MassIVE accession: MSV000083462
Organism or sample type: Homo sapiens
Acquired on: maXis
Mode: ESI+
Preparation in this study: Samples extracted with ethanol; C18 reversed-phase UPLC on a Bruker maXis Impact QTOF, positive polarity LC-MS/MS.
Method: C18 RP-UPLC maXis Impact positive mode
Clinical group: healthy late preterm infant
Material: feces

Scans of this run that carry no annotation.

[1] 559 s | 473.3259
**+++, 33-100%** 361.198; 305.135
**++, 8-33%** 417.262; 362.200; 249.070; 337.109; 306.140
**+, 0-8%** 418.260; 363.201; 307.139; 471.330

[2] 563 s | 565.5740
**+++, 33-100%** 282.284; 310.316
**++, 8-33%** 299.310; 327.346; 563.395; 283.285; 309.334; 311.316; 281.301
**+, 0-8%** 264.272; 337.108; 565.570; 328.346; 365.140; 300.317; 338.116; 284.289

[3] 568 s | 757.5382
**+++, 33-100%** 757.530
**++, 8-33%** 337.110; 505.340; 175.136; 184.077; 338.119
**+, 0-8%** 365.138; 445.247; 447.302

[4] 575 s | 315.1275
**+++, 33-100%** 149.062
**++, 8-33%** 105.035; 150.064
**+, 0-8%** 151.944

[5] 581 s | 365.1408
**+++, 33-100%** 365.141
**++, 8-33%** 243.102

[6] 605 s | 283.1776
**+++, 33-100%** 228.897; 116.973; 210.888; 233.904; 238.881; 115.965; 133.977
**++, 8-33%** 251.913; 256.891; 192.875; 246.905; 220.876; 143.004; 203.893; 131.003; 215.892; 230.891; 140.988; 155.003; 235.890; 230.871; 253.907; 243.888
**+, 0-8%** 189.007; 135.973; 212.883; 174.992; 248.901; 261.897; 118.965; 128.974; 117.965; 202.870; 265.147; 170.997

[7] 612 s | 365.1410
**+++, 33-100%** 365.142
**+, 0-8%** 105.038; 243.099

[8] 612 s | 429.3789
**+++, 33-100%** 165.093
**++, 8-33%** 205.124; 177.093; 163.113; 191.108; 429.380; 149.097; 219.140; 167.070; 166.096
**+, 0-8%** 135.081; 233.158; 151.077; 159.123; 137.098; 149.136; 192.110; 109.102; 201.131; 165.058; 189.129; 261.187; 215.145; 203.104; 207.107; 163.077; 427.310; 289.225; 401.356; 303.234; 175.114; 139.074; 247.172; 248.174; 135.121; 317.253

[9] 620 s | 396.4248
**+++, 33-100%** 396.426
**++, 8-33%** 172.172
**+, 0-8%** 256.268; 284.296; 200.205; 228.233; 144.139

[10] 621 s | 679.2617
**+++, 33-100%** 365.141; 337.109
**++, 8-33%** 366.143; 338.114
**+, 0-8%** 367.151; 339.112; 337.048; 677.477

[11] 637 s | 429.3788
**+++, 33-100%** 165.093
**++, 8-33%** 205.125; 177.093; 191.109; 163.114; 429.380; 166.097; 164.086; 149.098
**+, 0-8%** 219.141; 137.098; 233.157; 175.113; 136.090; 135.081; 201.130; 109.103; 275.204; 173.134; 189.129; 206.130; 178.098; 159.119; 289.219; 139.078; 261.189; 204.116; 187.115; 192.113; 177.130; 401.349; 247.173; 179.109; 215.144; 317.253; 220.145

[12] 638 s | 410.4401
**+++, 33-100%** 410.442
**++, 8-33%** 158.157
**+, 0-8%** 186.189; 115.966

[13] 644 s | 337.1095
**+++, 33-100%** 337.109
**++, 8-33%** 93.070; 174.991; 95.085; 81.071; 189.010; 335.190; 79.056; 135.119; 121.103; 176.001; 144.007; 168.009; 161.982
**+, 0-8%** 335.154; 155.005; 140.988; 167.001; 201.001; 91.054; 108.092; 131.000; 186.018; 153.995; 156.996; 191.005; 105.048; 105.072; 157.087; 157.989; 119.087; 129.058; 143.005; 123.117; 180.989; 199.028

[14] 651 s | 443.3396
**+++, 33-100%** 443.342
**++, 8-33%** 179.070; 389.174; 333.116
**+, 0-8%** 315.105; 259.032; 441.367

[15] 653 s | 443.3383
**+++, 33-100%** 443.339
**++, 8-33%** 389.178; 179.071
**+, 0-8%** 259.039; 315.099; 441.320

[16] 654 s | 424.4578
**+++, 33-100%** 424.456
**++, 8-33%** 180.991
**+, 0-8%** 200.204; 172.171; 152.995; 256.266; 199.006; 228.234; 162.981; 102.093; 134.986; 164.991; 116.970; 284.299; 181.995; 257.265; 88.078; 117.964

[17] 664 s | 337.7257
**+++, 33-100%** 81.072; 157.016; 131.002; 95.084; 199.136; 155.015; 189.009; 174.993; 159.015; 203.023; 161.983; 185.010; 158.025; 335.181; 83.087; 140.988; 167.037; 169.017; 193.006; 167.003; 191.002; 107.088; 185.117; 144.992; 181.014; 151.006; 176.989; 91.054; 219.010

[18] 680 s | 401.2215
**+++, 33-100%** 399.311; 352.681
**++, 8-33%** 353.683; 353.183; 264.102; 248.072; 354.180; 344.666; 191.143; 399.266; 115.965; 354.684
**+, 0-8%** 271.115; 324.652; 266.099; 147.117; 250.067; 208.044; 325.651; 246.100; 345.168; 325.120; 249.063; 105.036; 119.955

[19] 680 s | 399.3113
**+++, 33-100%** 399.311; 352.682
**++, 8-33%** 353.184; 353.681
**+, 0-8%** 115.965; 147.117; 248.071; 264.104; 133.976; 191.139; 250.067; 344.671; 116.968; 276.084; 266.096; 271.108; 345.172

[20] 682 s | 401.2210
**+++, 33-100%** 399.311
**++, 8-33%** 352.681; 353.185; 353.678; 115.966; 264.104
**+, 0-8%** 324.651; 191.144; 147.117; 248.076; 116.971; 354.181; 271.116; 317.136; 401.227; 399.238

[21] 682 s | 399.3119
**+++, 33-100%** 399.312
**++, 8-33%** 352.681; 115.964
**+, 0-8%** 191.146; 353.183; 133.969; 344.660; 147.119; 149.987; 397.298

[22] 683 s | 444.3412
**+++, 33-100%** 352.680; 389.175; 444.342; 353.683; 353.184
**++, 8-33%** 315.095; 179.069; 354.182; 259.038; 324.650; 403.209; 117.963; 354.674; 333.107; 390.172; 264.107; 135.970; 163.075

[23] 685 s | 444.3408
**+++, 33-100%** 444.341; 315.098; 179.069; 389.170; 352.684; 333.108; 259.041
**++, 8-33%** 354.188; 353.673; 353.175; 371.178; 287.100

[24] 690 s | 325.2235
**+++, 33-100%** 233.901; 238.879; 116.972; 251.913; 228.896; 261.896; 256.891; 115.965; 243.887; 215.890; 210.884; 279.907; 235.897
**++, 8-33%** 263.895; 230.891; 240.874; 220.870; 133.976; 246.906; 234.902; 118.970; 253.906; 252.910; 126.970; 262.895; 258.888; 281.904; 257.892; 192.873; 269.920; 280.908; 239.878; 245.877; 117.962; 251.880; 189.002

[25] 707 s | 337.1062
**+++, 33-100%** 337.107
**++, 8-33%** 335.186
**+, 0-8%** 115.962; 171.035; 117.959; 191.002

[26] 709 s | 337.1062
**+++, 33-100%** 337.106
**++, 8-33%** 335.181
**+, 0-8%** 133.974; 115.965

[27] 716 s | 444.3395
**+++, 33-100%** 389.173; 444.339; 315.096; 333.108; 259.035; 179.069
**++, 8-33%** 177.026; 390.166

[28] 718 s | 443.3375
**+++, 33-100%** 443.335
**++, 8-33%** 389.172; 179.067; 333.111; 441.315
**+, 0-8%** 259.034; 315.099; 174.996; 343.164; 287.102; 135.970

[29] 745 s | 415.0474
**+++, 33-100%** 149.059; 105.033
**++, 8-33%** 283.026; 212.982; 239.000; 150.983; 150.063
**+, 0-8%** 230.994; 265.015; 195.009; 168.995; 176.999; 220.986; 257.010; 248.902; 174.903; 284.024; 194.968; 415.046; 226.895; 237.005; 230.888; 200.984; 208.884
